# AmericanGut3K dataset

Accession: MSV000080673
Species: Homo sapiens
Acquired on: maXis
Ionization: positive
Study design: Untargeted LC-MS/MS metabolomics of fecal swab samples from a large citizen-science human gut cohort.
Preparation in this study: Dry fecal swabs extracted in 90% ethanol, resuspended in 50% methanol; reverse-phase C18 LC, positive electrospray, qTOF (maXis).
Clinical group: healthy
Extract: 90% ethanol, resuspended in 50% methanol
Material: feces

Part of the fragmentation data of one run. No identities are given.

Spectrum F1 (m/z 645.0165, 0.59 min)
strong (>30%): 645.0099
medium (5-30%): 200.0369 227.9513 277.0670 355.1820 371.0163 488.5694 547.6443 618.8618 642.0036

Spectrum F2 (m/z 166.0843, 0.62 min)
strong (>30%): 120.0800
medium (5-30%): 84.9595 104.0601 116.9652 121.0828 122.0979 125.9873 142.9666 149.0552 166.0840

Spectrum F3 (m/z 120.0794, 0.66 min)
strong (>30%): 120.0791
medium (5-30%): 91.0538 96.9955 105.0405
weak (<5%): 102.0898 115.0050

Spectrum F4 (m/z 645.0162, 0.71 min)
strong (>30%): 229.0334 231.9472 359.8289 409.2177 454.8443 505.5706 588.4295 627.6578 643.2473 645.0159

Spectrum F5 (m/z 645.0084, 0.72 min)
strong (>30%): 294.8438 408.7509 518.1846 547.0931 559.4019 571.0316 600.1136 641.5121 643.2457 645.0140

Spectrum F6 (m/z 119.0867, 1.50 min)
strong (>30%): 119.0867
medium (5-30%): 115.0059

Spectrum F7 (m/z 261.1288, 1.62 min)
strong (>30%): 261.1291
medium (5-30%): 132.1000 173.0493 176.1259 177.0065 190.9171 217.1470 218.9521 242.9317 254.0174

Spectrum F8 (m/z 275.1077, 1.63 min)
strong (>30%): 275.1105
medium (5-30%): 80.9438 140.0006 170.0221 186.9247 197.2013 198.9532 234.9993 247.0835 263.8154

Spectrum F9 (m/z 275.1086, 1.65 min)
strong (>30%): 275.1086
medium (5-30%): 108.9128 167.0256 232.9719 234.9520

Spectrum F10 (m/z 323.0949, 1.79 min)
strong (>30%): 277.0965
medium (5-30%): 132.0675 145.0172 163.0314 187.0259 189.0433 229.0739 278.0966 295.1071 309.8907

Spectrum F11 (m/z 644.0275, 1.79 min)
strong (>30%): 74.9429 176.9787 327.9667 478.9308 504.7725 595.9272 602.0198 640.9432 640.9989 641.5106

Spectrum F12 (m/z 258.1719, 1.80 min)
strong (>30%): 133.0843 134.0865 239.1711 240.1512
medium (5-30%): 135.0364 165.0991 180.9832 219.8754 248.8657 252.8967
